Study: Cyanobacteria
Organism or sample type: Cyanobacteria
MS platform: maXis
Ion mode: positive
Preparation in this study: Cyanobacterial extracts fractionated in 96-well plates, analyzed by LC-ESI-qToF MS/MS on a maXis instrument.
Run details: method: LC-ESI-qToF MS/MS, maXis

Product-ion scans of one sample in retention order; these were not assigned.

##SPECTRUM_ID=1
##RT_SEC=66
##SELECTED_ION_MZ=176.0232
84.881; 4
97.993; 33
98.990; 10
99.988; 4
100.078; 5
101.002; 29
106.999; 72
107.995; 7
108.991; 4
116.004; 79
117.004; 13
125.008; 13
136.903; 4
136.963; 4
137.001; 100
137.086; 5
137.997; 11
138.995; 6
141.178; 4
142.066; 4
144.986; 4
146.006; 92
147.003; 14
148.002; 7
150.007; 4
154.031; 4
155.013; 7
168.956; 4
END

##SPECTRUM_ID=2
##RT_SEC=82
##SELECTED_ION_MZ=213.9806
97.073; 5
97.992; 20
100.996; 6
106.997; 10
108.002; 8
108.994; 7
116.003; 35
117.004; 8
118.069; 6
120.006; 8
125.014; 20
134.978; 5
135.051; 7
136.976; 8
137.001; 100
137.997; 23
146.006; 51
146.837; 6
147.005; 11
149.127; 7
176.010; 37
177.001; 12
179.964; 7
192.954; 6
195.948; 8
196.034; 6
196.135; 7
END

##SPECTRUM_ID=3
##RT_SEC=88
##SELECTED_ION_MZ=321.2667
146.011; 7
147.953; 6
149.939; 6
162.973; 100
163.009; 9
163.976; 14
164.967; 15
180.984; 33
182.982; 11
198.993; 16
201.005; 6
222.963; 7
223.944; 7
240.988; 58
241.987; 12
242.983; 23
243.292; 6
256.036; 6
257.286; 6
268.901; 7
END

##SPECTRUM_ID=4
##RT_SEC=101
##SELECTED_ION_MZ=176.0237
90.981; 5
97.995; 28
98.989; 6
99.987; 12
101.002; 27
106.998; 85
107.997; 19
116.004; 90
117.001; 12
118.003; 8
119.964; 6
124.963; 6
125.010; 16
131.090; 6
134.977; 10
137.000; 58
137.038; 8
137.120; 6
138.002; 8
138.951; 7
144.065; 8
145.869; 6
145.886; 6
146.006; 100
147.005; 12
155.025; 6
156.964; 8
158.119; 12
END

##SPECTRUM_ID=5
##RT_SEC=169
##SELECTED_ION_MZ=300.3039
119.877; 31
123.086; 25
123.114; 22
140.142; 100
166.046; 22
168.070; 23
172.134; 21
176.027; 22
179.966; 45
189.156; 27
196.004; 24
197.972; 31
222.141; 25
223.953; 36
230.075; 22
239.132; 26
256.110; 22
259.128; 22
261.177; 22
263.131; 25
263.730; 27
264.237; 50
275.264; 24
280.079; 27
281.142; 24
285.146; 22
288.192; 26
298.188; 27
END

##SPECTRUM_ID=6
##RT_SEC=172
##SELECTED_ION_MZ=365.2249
136.050; 54
140.961; 55
149.027; 47
161.096; 44
165.085; 43
175.022; 44
181.092; 49
186.093; 47
213.990; 46
219.081; 44
229.077; 56
245.073; 47
246.108; 45
259.002; 45
260.127; 47
275.135; 44
277.918; 43
285.098; 69
286.101; 47
289.073; 100
289.134; 88
303.200; 53
309.003; 45
320.148; 44
327.157; 44
345.158; 54
347.181; 58
363.178; 92
END

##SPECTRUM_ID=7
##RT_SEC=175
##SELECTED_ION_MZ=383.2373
135.084; 28
157.970; 22
171.023; 24
179.069; 31
181.078; 22
191.143; 23
223.092; 100
223.126; 31
229.123; 29
250.117; 28
257.129; 25
264.138; 22
265.135; 23
279.932; 23
290.147; 29
301.025; 30
301.173; 22
304.939; 27
306.243; 22
331.660; 23
337.163; 64
348.185; 26
349.201; 38
364.140; 24
365.192; 32
369.211; 28
380.170; 24
381.189; 78
END

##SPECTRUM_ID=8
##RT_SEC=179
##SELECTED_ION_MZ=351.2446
133.018; 19
134.920; 19
136.978; 18
147.856; 17
149.134; 17
161.099; 19
163.110; 18
172.131; 17
189.093; 18
201.177; 23
203.081; 22
205.122; 19
207.098; 18
257.106; 18
274.212; 18
277.139; 18
282.906; 18
289.160; 21
294.027; 21
315.197; 19
316.187; 18
322.877; 19
325.909; 20
327.675; 22
331.185; 25
333.685; 20
337.139; 18
349.198; 100
END

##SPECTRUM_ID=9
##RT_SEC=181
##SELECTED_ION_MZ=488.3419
153.020; 48
153.128; 48
165.091; 59
197.114; 53
200.157; 41
235.036; 42
235.127; 54
239.092; 49
252.957; 57
261.088; 44
281.142; 48
322.159; 40
349.158; 45
351.218; 43
355.050; 43
373.190; 58
376.090; 42
381.151; 42
395.319; 43
408.876; 54
413.264; 100
418.988; 54
454.153; 41
458.395; 65
470.283; 66
471.287; 60
473.127; 52
485.788; 47
END

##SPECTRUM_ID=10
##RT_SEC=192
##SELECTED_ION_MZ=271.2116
88.911; 63
107.086; 75
109.066; 62
110.979; 74
112.112; 85
115.053; 58
117.959; 62
134.032; 75
137.993; 58
152.946; 65
155.981; 89
163.120; 63
177.025; 77
189.044; 68
193.068; 82
194.988; 62
197.044; 77
200.151; 66
203.064; 100
209.180; 63
213.103; 62
234.890; 62
236.102; 80
243.155; 71
244.149; 77
248.054; 68
251.193; 60
255.069; 83
END

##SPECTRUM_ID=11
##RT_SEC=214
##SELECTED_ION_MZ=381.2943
104.070; 9
107.084; 7
124.989; 7
133.066; 7
135.050; 8
136.973; 8
147.117; 7
149.034; 7
191.041; 7
214.083; 7
225.086; 10
246.149; 7
259.108; 8
275.093; 8
289.173; 9
296.140; 7
312.167; 7
331.070; 7
336.234; 7
337.180; 7
345.155; 7
349.126; 8
350.886; 7
363.138; 8
365.188; 7
371.751; 11
379.203; 9
379.244; 100
END

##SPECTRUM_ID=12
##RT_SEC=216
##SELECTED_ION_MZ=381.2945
104.075; 12
146.076; 11
157.091; 11
167.109; 12
175.951; 12
195.047; 13
195.175; 11
195.233; 14
209.048; 13
235.128; 12
267.135; 13
271.137; 11
271.167; 14
277.146; 11
280.080; 15
288.027; 12
289.112; 12
300.957; 14
307.886; 11
309.176; 13
318.932; 12
322.203; 13
329.927; 11
336.268; 11
378.716; 15
379.088; 14
379.189; 13
379.246; 100
END

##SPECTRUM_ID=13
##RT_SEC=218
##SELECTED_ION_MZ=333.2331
101.962; 28
142.078; 28
143.083; 28
151.118; 28
161.142; 32
167.075; 34
173.096; 34
176.000; 27
179.081; 32
179.961; 56
185.125; 33
189.066; 30
203.103; 27
214.106; 33
227.142; 33
243.136; 30
247.211; 30
253.144; 27
254.012; 27
257.975; 83
275.102; 28
275.980; 48
279.180; 28
288.235; 28
289.192; 27
315.211; 46
319.219; 51
331.184; 100
END

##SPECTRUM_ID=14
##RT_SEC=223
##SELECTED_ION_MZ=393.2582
71.021; 33
95.082; 33
96.092; 32
137.062; 32
201.954; 35
205.076; 39
211.069; 37
223.131; 37
235.126; 69
238.871; 34
244.143; 35
245.115; 59
247.130; 34
249.147; 39
250.153; 59
268.130; 33
284.136; 34
289.172; 32
291.158; 53
306.181; 71
307.179; 34
314.156; 35
331.997; 32
347.180; 64
372.058; 32
375.224; 55
391.167; 37
391.206; 100
END

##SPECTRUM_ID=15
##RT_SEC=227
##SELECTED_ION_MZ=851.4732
151.116; 5
152.190; 5
177.090; 6
226.947; 4
229.955; 4
239.105; 5
253.075; 5
253.103; 4
296.191; 4
301.143; 5
331.983; 5
346.988; 4
347.088; 5
369.300; 7
391.909; 5
393.245; 4
410.822; 6
437.105; 8
437.193; 100
437.905; 4
438.194; 36
439.195; 13
472.237; 5
475.165; 5
522.789; 7
644.383; 5
645.222; 5
779.940; 5
END

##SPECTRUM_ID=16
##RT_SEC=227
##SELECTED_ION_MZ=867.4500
119.097; 5
131.009; 4
241.013; 5
256.766; 4
277.206; 4
302.183; 5
338.933; 5
361.053; 5
390.158; 5
403.267; 6
407.968; 6
414.258; 4
437.195; 7
453.167; 100
454.172; 43
455.171; 14
456.171; 5
457.175; 4
471.174; 5
532.116; 5
669.319; 5
685.189; 4
693.412; 4
719.307; 5
741.700; 4
774.077; 4
797.418; 4
852.056; 5
END

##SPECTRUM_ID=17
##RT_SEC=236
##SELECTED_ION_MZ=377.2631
50.953; 11
107.860; 13
207.105; 12
213.162; 13
224.800; 11
233.097; 11
235.118; 11
246.930; 11
247.109; 12
257.197; 15
259.131; 11
259.172; 14
261.182; 12
287.125; 11
297.182; 14
301.177; 12
302.169; 10
305.704; 12
305.927; 12
311.910; 12
313.166; 12
321.146; 12
322.202; 12
338.083; 12
339.189; 11
342.208; 11
375.169; 18
375.215; 100
END

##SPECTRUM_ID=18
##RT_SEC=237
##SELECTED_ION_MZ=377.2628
113.096; 12
121.002; 14
137.043; 13
156.872; 13
191.195; 12
196.166; 12
211.118; 12
211.903; 12
218.126; 15
247.065; 13
250.218; 13
258.990; 14
266.102; 14
275.169; 12
283.054; 12
293.056; 12
307.144; 12
318.161; 17
328.829; 12
341.097; 13
341.211; 12
347.210; 12
355.993; 12
357.205; 19
359.218; 17
372.975; 12
374.252; 12
375.214; 100
END

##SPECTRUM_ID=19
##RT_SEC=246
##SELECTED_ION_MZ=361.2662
107.084; 57
127.006; 55
139.072; 52
156.951; 55
157.091; 50
157.920; 56
158.959; 59
163.071; 50
170.114; 51
205.125; 55
215.121; 65
234.118; 58
235.900; 55
245.151; 67
254.075; 56
261.146; 50
272.048; 64
280.898; 50
282.910; 50
290.123; 67
300.918; 80
316.212; 52
319.091; 52
329.168; 56
331.182; 61
345.240; 53
355.200; 64
359.193; 100
END

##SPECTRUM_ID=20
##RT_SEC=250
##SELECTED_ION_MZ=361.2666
129.028; 43
145.125; 48
146.960; 55
153.091; 55
157.106; 42
164.999; 42
196.960; 57
199.105; 55
207.130; 51
214.911; 52
221.116; 47
223.028; 44
229.125; 43
249.218; 75
252.916; 55
265.174; 45
279.190; 48
281.175; 100
286.313; 53
290.178; 45
302.944; 67
310.927; 52
331.139; 44
331.189; 59
343.217; 53
346.921; 47
359.178; 92
359.218; 89
END

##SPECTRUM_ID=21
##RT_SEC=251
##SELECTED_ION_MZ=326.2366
101.126; 54
129.016; 46
151.077; 53
153.128; 44
155.104; 46
167.825; 56
173.056; 51
173.093; 53
197.019; 49
211.135; 49
217.060; 58
217.846; 54
220.208; 44
231.907; 51
247.133; 56
258.954; 42
261.220; 55
263.014; 44
275.201; 48
287.106; 48
301.160; 49
303.299; 56
307.051; 49
324.192; 100
324.223; 39
END

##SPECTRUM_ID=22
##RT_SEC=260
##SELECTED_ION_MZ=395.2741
122.982; 19
138.133; 22
145.104; 19
165.024; 18
177.087; 17
180.105; 19
194.048; 17
207.101; 16
211.093; 51
216.085; 20
235.128; 34
236.129; 16
248.141; 18
249.139; 17
249.161; 20
251.160; 17
275.902; 20
291.161; 16
294.075; 19
309.167; 18
316.152; 18
318.214; 22
347.187; 21
347.224; 23
377.233; 18
392.330; 16
393.223; 100
393.257; 47
END

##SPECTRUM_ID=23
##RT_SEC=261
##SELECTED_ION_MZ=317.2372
125.094; 21
140.144; 19
141.067; 18
141.091; 18
151.077; 21
162.970; 18
175.111; 24
180.990; 22
181.990; 24
189.123; 22
193.054; 23
226.180; 24
235.121; 20
244.167; 22
245.110; 18
246.155; 30
264.164; 19
267.128; 19
274.759; 19
277.215; 55
299.181; 23
299.204; 41
300.198; 20
300.225; 19
301.212; 35
315.151; 32
315.185; 30
315.219; 100
END

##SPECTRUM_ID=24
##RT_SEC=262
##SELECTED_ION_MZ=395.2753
81.949; 33
125.025; 35
149.090; 27
150.066; 31
158.100; 26
167.140; 27
211.096; 100
212.201; 29
226.185; 28
234.112; 34
235.130; 92
249.147; 38
250.148; 34
280.062; 26
308.199; 33
309.168; 28
317.208; 62
318.168; 38
318.209; 55
318.910; 30
339.159; 31
343.228; 31
348.182; 32
357.157; 31
359.213; 29
378.150; 28
389.081; 31
393.217; 27
END

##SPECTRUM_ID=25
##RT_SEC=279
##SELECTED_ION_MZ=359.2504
63.028; 27
119.049; 21
132.988; 17
137.069; 28
173.090; 19
192.943; 17
198.152; 26
204.888; 18
204.968; 24
205.099; 30
214.176; 17
214.989; 26
227.085; 22
279.197; 22
280.028; 24
280.911; 21
282.896; 21
288.926; 18
298.109; 19
319.209; 20
321.934; 26
322.195; 20
329.096; 23
340.193; 18
349.170; 24
356.214; 22
357.158; 30
357.205; 100
END

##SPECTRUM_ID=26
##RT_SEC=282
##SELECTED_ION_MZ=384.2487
98.978; 49
148.081; 41
149.093; 65
157.106; 50
180.982; 36
183.920; 57
187.118; 35
204.888; 40
206.081; 45
217.116; 35
219.966; 35
227.097; 38
233.117; 65
233.176; 50
262.144; 100
269.207; 47
278.177; 42
287.159; 37
288.153; 42
289.128; 37
290.161; 47
307.154; 59
309.202; 37
312.201; 35
315.192; 65
354.998; 37
356.150; 38
366.213; 41
END

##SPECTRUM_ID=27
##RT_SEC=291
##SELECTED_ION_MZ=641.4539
205.118; 5
207.099; 8
227.097; 3
246.158; 27
247.162; 5
315.192; 6
331.153; 4
331.184; 5
333.204; 100
334.205; 23
335.205; 3
349.167; 3
355.183; 14
END

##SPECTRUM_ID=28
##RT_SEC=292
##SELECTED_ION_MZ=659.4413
134.073; 12
185.093; 12
211.066; 14
251.094; 12
253.128; 12
261.115; 26
269.111; 12
279.124; 41
291.128; 38
292.136; 23
296.126; 12
297.137; 48
307.122; 15
309.135; 12
329.140; 17
331.159; 54
332.157; 16
349.167; 100
350.169; 31
351.177; 13
365.162; 14
367.182; 31
368.180; 19
372.173; 12
475.255; 12
531.299; 14
653.409; 13
657.375; 15
END

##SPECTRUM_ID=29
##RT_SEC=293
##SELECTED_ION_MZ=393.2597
159.077; 3
165.089; 4
179.103; 3
187.071; 3
205.083; 7
206.125; 4
232.146; 3
235.130; 100
236.134; 12
245.064; 3
289.174; 14
290.179; 5
291.129; 4
315.187; 4
331.149; 4
347.185; 5
349.163; 5
367.182; 3
END

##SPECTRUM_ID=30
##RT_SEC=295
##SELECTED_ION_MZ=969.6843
211.061; 16
229.077; 24
241.073; 11
251.096; 12
269.105; 10
279.124; 9
291.125; 32
309.139; 18
310.134; 10
331.158; 100
332.160; 24
337.171; 10
347.149; 8
349.168; 99
350.170; 24
355.185; 14
367.178; 36
368.183; 8
423.203; 8
503.265; 11
515.267; 9
583.328; 12
623.363; 9
624.360; 9
641.374; 18
642.375; 9
659.380; 14
660.379; 9
END

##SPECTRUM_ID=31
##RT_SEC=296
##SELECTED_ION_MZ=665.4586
149.129; 5
215.070; 6
217.040; 6
217.077; 11
228.003; 5
229.079; 46
229.207; 6
230.082; 6
257.111; 10
259.086; 5
267.132; 5
281.212; 5
293.207; 6
295.158; 5
297.145; 7
309.147; 13
324.227; 6
332.139; 5
336.125; 5
337.175; 30
338.179; 10
339.185; 6
349.178; 6
355.186; 100
356.188; 23
357.198; 13
358.738; 5
375.208; 6
END

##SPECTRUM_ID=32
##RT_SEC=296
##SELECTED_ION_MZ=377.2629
131.043; 9
134.964; 10
149.100; 10
154.120; 9
157.106; 9
163.049; 10
180.140; 10
189.121; 10
191.107; 12
234.158; 25
235.129; 27
236.166; 9
237.103; 16
253.140; 12
275.172; 10
277.136; 12
289.189; 10
290.184; 23
291.154; 17
316.230; 10
322.270; 9
331.184; 23
332.190; 19
334.230; 18
349.167; 12
354.358; 10
375.216; 100
375.257; 20
END

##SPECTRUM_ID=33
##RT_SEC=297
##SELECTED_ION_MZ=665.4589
217.079; 6
229.080; 14
257.109; 7
275.201; 4
333.204; 4
337.173; 26
338.183; 4
355.186; 100
356.189; 14
357.203; 7
END

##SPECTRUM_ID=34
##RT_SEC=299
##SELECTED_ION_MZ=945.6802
203.856; 16
211.060; 24
223.060; 17
229.073; 35
241.075; 21
247.080; 17
251.092; 37
269.107; 34
287.116; 17
291.126; 21
307.154; 14
309.142; 21
331.157; 64
332.162; 46
343.177; 17
349.169; 100
350.176; 42
351.181; 15
352.188; 15
355.188; 15
367.176; 40
395.185; 18
503.265; 20
504.270; 14
544.308; 16
617.371; 17
635.383; 27
641.379; 15
END

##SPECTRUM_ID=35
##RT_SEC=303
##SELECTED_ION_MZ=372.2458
113.102; 89
147.114; 75
149.090; 98
155.000; 100
163.077; 98
175.122; 87
175.847; 75
178.116; 87
186.927; 87
189.156; 77
195.058; 72
216.176; 83
217.043; 87
235.152; 81
246.090; 87
272.272; 72
273.179; 92
275.202; 85
278.061; 72
281.102; 72
289.172; 91
295.171; 85
296.095; 81
304.144; 72
314.181; 98
315.098; 72
322.709; 75
334.237; 100
END

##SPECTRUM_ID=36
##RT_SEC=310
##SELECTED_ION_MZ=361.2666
95.086; 7
107.086; 6
117.066; 7
136.006; 6
138.138; 6
146.105; 6
151.099; 8
163.797; 6
173.127; 7
199.128; 6
203.104; 6
209.111; 6
218.099; 6
219.073; 6
221.128; 7
226.944; 6
257.149; 6
269.227; 6
275.159; 7
284.938; 6
297.185; 7
309.697; 8
315.236; 8
316.219; 7
323.139; 7
344.228; 11
358.753; 7
359.218; 100
END

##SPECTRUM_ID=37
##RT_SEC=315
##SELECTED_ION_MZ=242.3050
53.938; 44
93.071; 47
125.963; 29
127.071; 37
133.114; 41
135.117; 30
139.087; 41
149.090; 31
149.129; 33
151.006; 48
161.124; 38
162.972; 100
164.151; 34
169.013; 32
171.026; 37
177.087; 37
177.124; 31
180.986; 39
195.136; 57
200.946; 41
200.974; 31
203.901; 41
206.109; 36
215.147; 30
223.097; 32
223.162; 30
225.044; 32
231.120; 47
END

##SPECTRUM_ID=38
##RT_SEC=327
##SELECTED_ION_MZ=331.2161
122.099; 19
125.096; 15
133.062; 24
141.972; 15
146.840; 14
147.076; 14
159.115; 17
165.053; 19
166.028; 15
194.947; 17
206.125; 25
207.100; 100
211.145; 16
217.081; 16
219.115; 14
246.159; 21
247.131; 58
247.162; 14
278.941; 19
280.162; 19
287.112; 15
287.162; 22
292.243; 15
307.963; 14
313.199; 21
315.189; 19
323.662; 14
329.177; 14
END

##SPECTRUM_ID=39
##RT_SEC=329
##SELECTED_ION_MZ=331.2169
74.087; 17
135.126; 17
145.101; 18
165.050; 34
166.053; 25
177.158; 20
181.097; 17
191.107; 20
196.020; 22
205.108; 17
206.126; 30
207.098; 100
217.122; 20
232.747; 17
236.065; 18
246.159; 19
247.130; 45
271.145; 21
274.133; 17
274.217; 20
277.060; 19
287.162; 41
288.137; 18
289.187; 30
290.181; 22
302.906; 17
314.073; 33
315.198; 17
END

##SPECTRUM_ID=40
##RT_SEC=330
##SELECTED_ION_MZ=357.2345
93.060; 24
111.076; 22
125.939; 29
135.117; 26
149.095; 23
160.126; 24
169.057; 23
178.964; 27
187.139; 25
190.093; 23
191.066; 100
220.929; 27
229.077; 30
231.099; 40
241.149; 25
242.111; 24
247.137; 44
251.144; 31
270.161; 29
275.165; 25
279.164; 24
279.194; 46
287.149; 23
288.916; 26
293.683; 27
315.190; 24
325.184; 28
355.241; 24
END

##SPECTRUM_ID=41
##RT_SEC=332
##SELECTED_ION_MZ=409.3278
133.069; 36
201.045; 46
224.919; 36
229.083; 33
235.131; 47
243.103; 40
251.100; 34
252.082; 41
272.167; 36
281.137; 96
287.159; 35
294.219; 33
323.221; 40
330.061; 35
331.191; 83
331.219; 37
335.185; 34
346.151; 36
349.896; 46
358.905; 38
363.128; 54
365.109; 38
365.292; 35
369.155; 33
371.287; 58
388.274; 33
407.178; 50
407.274; 100
END

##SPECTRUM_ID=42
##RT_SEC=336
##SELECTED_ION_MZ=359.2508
115.875; 26
116.900; 31
116.989; 31
135.001; 25
151.034; 30
162.971; 33
165.088; 29
173.012; 25
174.954; 32
191.067; 47
215.185; 30
228.060; 28
229.158; 29
231.096; 52
245.110; 25
249.145; 27
250.092; 25
253.156; 29
257.111; 73
262.192; 26
269.127; 33
277.149; 40
279.187; 36
295.188; 25
316.966; 29
321.245; 33
357.168; 28
357.198; 100
END

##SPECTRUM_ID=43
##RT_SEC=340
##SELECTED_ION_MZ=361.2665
93.090; 8
101.058; 9
121.070; 9
141.076; 10
142.888; 11
152.042; 9
160.058; 11
167.107; 9
173.070; 8
181.084; 8
184.841; 10
185.079; 8
187.949; 9
205.228; 8
213.903; 10
223.133; 8
229.137; 8
231.163; 8
233.103; 8
249.158; 11
277.156; 8
316.708; 8
318.200; 10
323.224; 8
324.965; 8
331.153; 8
359.138; 11
359.220; 100
END

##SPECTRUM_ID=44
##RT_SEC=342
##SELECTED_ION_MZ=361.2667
59.020; 12
105.069; 11
149.017; 11
181.936; 11
193.093; 13
195.139; 12
211.066; 11
234.152; 14
249.162; 12
253.153; 11
258.190; 11
261.140; 12
263.170; 15
269.106; 17
280.189; 11
287.119; 13
292.266; 13
298.084; 11
310.194; 14
311.253; 11
314.061; 11
320.911; 12
326.689; 13
327.240; 11
343.221; 11
355.208; 14
359.218; 100
359.436; 11
END

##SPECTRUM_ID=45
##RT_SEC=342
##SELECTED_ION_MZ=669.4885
157.024; 6
189.110; 8
196.975; 7
221.092; 6
228.116; 7
229.083; 14
233.067; 8
235.149; 6
257.171; 8
261.079; 6
267.975; 6
269.107; 12
312.206; 6
331.191; 10
335.217; 10
338.156; 6
339.193; 14
343.202; 7
352.185; 6
357.201; 66
358.204; 14
359.221; 8
359.293; 9
361.234; 100
362.238; 21
363.244; 18
381.264; 6
424.046; 7
END

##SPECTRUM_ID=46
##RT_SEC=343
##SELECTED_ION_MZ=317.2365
95.045; 31
110.105; 28
121.068; 27
147.118; 28
150.132; 27
159.118; 48
162.973; 27
163.077; 40
175.128; 27
182.181; 27
183.115; 30
191.014; 28
195.111; 37
219.100; 31
219.131; 27
243.112; 32
252.094; 30
253.116; 32
261.121; 38
273.183; 38
276.054; 28
277.219; 28
287.115; 28
299.203; 28
305.231; 28
315.159; 28
315.190; 34
315.225; 100
END

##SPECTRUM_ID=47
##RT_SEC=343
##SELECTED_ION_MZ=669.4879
98.907; 6
181.089; 6
213.077; 6
217.076; 6
225.069; 8
228.788; 8
229.079; 11
231.105; 6
257.118; 7
268.102; 6
288.121; 6
317.204; 6
324.216; 6
330.184; 6
331.185; 10
335.185; 7
339.194; 25
357.201; 51
358.204; 16
359.215; 21
360.225; 10
361.235; 100
362.236; 14
363.241; 10
365.128; 8
389.199; 7
514.253; 7
531.317; 6
END

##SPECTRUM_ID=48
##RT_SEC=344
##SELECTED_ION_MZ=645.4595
175.105; 4
186.954; 3
195.096; 8
207.098; 46
208.104; 3
247.131; 19
289.968; 3
317.209; 19
318.212; 5
319.209; 4
331.187; 9
333.175; 8
335.219; 100
336.222; 19
351.184; 6
352.183; 6
361.232; 3
369.192; 4
643.358; 4
END

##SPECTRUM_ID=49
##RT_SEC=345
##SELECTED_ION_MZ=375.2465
140.140; 55
145.102; 76
163.114; 42
188.072; 65
197.103; 42
198.148; 48
201.028; 49
231.136; 45
248.164; 58
259.205; 64
275.162; 41
277.217; 64
292.096; 41
295.226; 53
302.180; 56
329.171; 93
331.180; 61
333.176; 58
334.195; 39
335.231; 42
336.257; 66
345.145; 41
351.189; 100
357.202; 55
369.194; 53
372.008; 40
373.168; 49
373.218; 71
END

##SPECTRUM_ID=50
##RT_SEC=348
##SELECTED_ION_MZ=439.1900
153.092; 39
194.100; 41
215.101; 39
221.059; 40
247.083; 100
247.759; 39
265.111; 46
267.128; 38
279.147; 45
305.205; 47
307.160; 45
326.067; 41
338.900; 43
339.123; 43
345.159; 58
348.130; 43
351.179; 66
359.213; 42
366.159; 44
369.195; 77
371.173; 73
375.200; 66
377.206; 40
384.050; 46
393.008; 42
397.129; 40
404.223; 53
411.209; 48
END

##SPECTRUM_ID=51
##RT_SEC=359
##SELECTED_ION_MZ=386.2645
130.051; 39
135.080; 42
142.054; 38
151.001; 36
162.004; 37
163.110; 36
167.103; 35
175.102; 41
232.134; 38
233.113; 72
243.078; 36
276.104; 40
288.147; 42
289.174; 53
300.170; 37
302.209; 50
317.163; 40
317.209; 100
319.193; 36
323.114; 38
329.028; 41
331.686; 45
346.028; 40
377.195; 47
383.314; 42
384.209; 65
384.320; 40
384.710; 44
END
